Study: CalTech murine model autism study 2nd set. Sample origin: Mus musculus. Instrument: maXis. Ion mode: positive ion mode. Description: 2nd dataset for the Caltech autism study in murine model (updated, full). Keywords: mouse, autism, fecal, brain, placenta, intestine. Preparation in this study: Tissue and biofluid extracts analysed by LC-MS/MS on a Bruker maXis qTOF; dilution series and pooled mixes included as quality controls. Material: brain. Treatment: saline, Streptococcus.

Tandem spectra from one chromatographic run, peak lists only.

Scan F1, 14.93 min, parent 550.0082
• peak 526.9962 / 999
• peak 115.9607 / 234
• peak 133.9712 / 197
• peak 527.4965 / 175
• peak 538.4977 / 122
• peak 526.5032 / 112
• peak 527.9913 / 91
• peak 247.9347 / 72
• peak 184.9522 / 66
• peak 166.0337 / 62

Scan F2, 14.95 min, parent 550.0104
• peak 526.9927 / 999
• peak 133.9714 / 350
• peak 527.4936 / 265
• peak 527.9937 / 190
• peak 525.9990 / 151
• peak 115.9585 / 137
• peak 537.5038 / 130
• peak 151.9835 / 105
• peak 433.9458 / 103
• peak 131.9759 / 101

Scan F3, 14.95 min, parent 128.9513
• peak 128.9523 / 999
• peak 125.9671 / 227
• peak 118.9693 / 151
• peak 87.0056 / 122
• peak 114.9755 / 118
• peak 124.9647 / 109
• peak 127.0410 / 109
• peak 119.0216 / 105
• peak 96.9379 / 97
• peak 100.0253 / 97

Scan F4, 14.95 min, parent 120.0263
• peak 108.0159 / 999
• peak 113.9675 / 238
• peak 111.0157 / 168
• peak 97.0098 / 163
• peak 107.0330 / 163
• peak 118.0210 / 149
• peak 102.0232 / 131
• peak 106.0121 / 126
• peak 85.0078 / 121
• peak 94.0278 / 112

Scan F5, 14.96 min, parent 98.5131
• peak 87.0050 / 999
• peak 96.0104 / 770
• peak 77.9989 / 89
• peak 95.0125 / 76
• peak 97.0108 / 75
• peak 86.0077 / 62
• peak 90.9482 / 47
• peak 88.0049 / 32

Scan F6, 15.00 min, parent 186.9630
• peak 181.9540 / 999
• peak 163.9407 / 474
• peak 118.9433 / 409
• peak 128.9520 / 380
• peak 119.9546 / 188
• peak 125.9885 / 162
• peak 141.9588 / 162
• peak 114.9730 / 158
• peak 113.9655 / 151
• peak 146.9604 / 149

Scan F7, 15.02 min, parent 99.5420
• peak 87.0037 / 999
• peak 96.0092 / 664
• peak 97.0093 / 80
• peak 98.0100 / 79
• peak 88.0235 / 64
• peak 90.9499 / 63
• peak 88.0053 / 45
• peak 81.9383 / 40
• peak 77.0042 / 35
• peak 96.0804 / 35
